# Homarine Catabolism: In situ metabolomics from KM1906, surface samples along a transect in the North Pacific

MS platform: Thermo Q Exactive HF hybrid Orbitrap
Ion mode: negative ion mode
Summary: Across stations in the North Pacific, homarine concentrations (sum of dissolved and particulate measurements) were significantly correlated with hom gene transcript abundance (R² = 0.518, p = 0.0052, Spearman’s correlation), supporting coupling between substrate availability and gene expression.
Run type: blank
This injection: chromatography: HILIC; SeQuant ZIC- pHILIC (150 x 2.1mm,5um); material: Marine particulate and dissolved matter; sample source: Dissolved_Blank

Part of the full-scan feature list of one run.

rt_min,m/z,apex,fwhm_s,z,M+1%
7.81,88.003,6.1e4,28,-,-
7.84,312.899,1.4e5,27,-,-
7.84,71.013,7.8e4,6,-,-
7.87,119.034,6.9e4,14,-,-
7.89,206.101,1.1e5,7,-,-
7.89,154.086,7.3e4,15,-,-
7.90,233.924,2.0e5,32,-,-
7.90,206.163,7.0e4,29,-,-
7.90,105.935,5.2e4,9,-,-
7.92,370.869,1.3e5,20,-,-
7.92,293.176,9.3e4,21,-,-
7.92,336.327,6.8e4,7,-,-
7.93,93.017,6.5e4,17,-,-
7.95,473.283,9.3e4,15,-,-
7.95,143.070,8.9e4,19,-,-
7.95,256.914,6.4e4,8,-,-
7.96,234.921,1.7e5,18,-,-
7.96,189.077,5.1e4,9,-,-
7.96,100.039,4.8e4,10,-,-
7.98,131.035,1.3e5,7,-,-
7.98,159.066,7.4e4,7,-,-
7.98,169.098,7.0e4,23,-,-
7.98,63.961,7.0e4,15,-,-
7.98,162.066,6.5e4,7,-,-
8.00,61.036,1.0e5,72,-,-
8.01,206.046,1.1e5,16,-,-
8.01,130.040,8.9e4,7,-,-
8.01,284.268,8.0e4,9,-,-
8.01,107.024,6.7e4,7,-,-
8.01,170.027,5.6e4,7,-,-
8.03,61.115,2.0e5,15,-,-
8.03,196.936,7.2e4,8,-,-
8.04,161.035,9.6e4,15,-,-
8.06,188.035,2.1e5,18,-,-
8.06,103.998,1.5e5,56,-,-
8.09,115.003,5.8e4,10,-,-
8.10,212.018,1.5e5,28,-,-
8.10,146.097,9.4e4,40,-,-
8.10,322.886,6.6e4,21,-,-
8.15,135.944,3.0e5,143,-,-
8.15,253.884,1.3e5,25,-,-
8.15,408.839,1.2e5,18,-,-
8.15,184.822,1.1e5,10,-,-
8.15,61.037,7.5e4,33,-,-
8.15,163.896,7.1e4,11,-,-
8.15,93.017,7.0e4,7,-,-
8.15,135.970,6.7e4,21,-,-
8.17,82.029,3.1e5,11,-,-
8.17,105.045,1.9e5,6,-,-
8.17,65.997,1.9e5,7,-,-
8.17,134.035,1.7e5,9,-,-
8.17,182.824,1.7e5,15,-,-
8.17,150.066,1.6e5,6,-,-
8.17,86.024,1.5e5,21,-,-
8.17,159.067,1.5e5,7,-,-
8.17,130.040,1.4e5,6,-,-
8.17,107.024,1.3e5,7,-,-
8.17,138.066,1.3e5,10,-,-
8.17,122.035,1.3e5,6,-,-
8.17,133.051,1.2e5,5,-,-
8.17,124.051,1.1e5,7,-,-
8.17,99.019,1.1e5,7,-,-
8.17,110.035,1.0e5,8,-,-
8.17,304.680,9.9e4,7,-,-
8.17,180.826,9.7e4,15,-,-
8.17,189.077,8.7e4,9,-,-
8.17,283.630,7.9e4,39,-,-
8.17,100.039,7.1e4,7,-,-
8.17,74.024,5.7e4,7,-,-
8.17,108.019,5.6e4,6,-,-
8.18,274.866,8.1e4,9,-,-
8.18,88.003,7.2e4,5,-,-
8.20,145.051,3.2e5,8,-,-
8.20,82.040,3.0e5,7,-,-
8.20,92.024,2.8e5,7,-,-
8.20,65.013,2.6e5,7,-,-
8.20,68.013,2.6e5,8,-,-
8.20,136.051,2.2e5,7,-,-
8.20,120.056,2.0e5,7,-,-
8.20,111.055,2.0e5,9,-,-
8.20,121.051,1.9e5,6,-,-
8.20,148.051,1.8e5,7,-,-
8.20,171.067,1.6e5,7,-,-
8.20,81.045,1.5e5,6,-,-
8.20,131.035,1.5e5,7,-,-
8.20,255.882,1.2e5,20,-,-
8.20,71.013,7.0e4,18,-,-
8.21,165.894,9.4e4,11,-,-
8.23,135.035,9.6e4,22,-,-
8.23,176.904,9.6e4,16,-,-
8.23,333.859,8.9e4,12,-,-
8.23,239.140,8.5e4,13,-,-
8.23,254.907,6.3e4,8,-,-
8.26,117.018,5.9e4,12,-,-
8.28,256.879,9.4e4,22,-,-
8.28,293.176,5.8e4,9,-,-
8.29,410.836,1.1e5,20,-,-
8.29,117.928,6.2e4,16,-,-
8.29,124.008,4.9e4,17,-,-
8.31,212.132,1.4e5,29,-,-
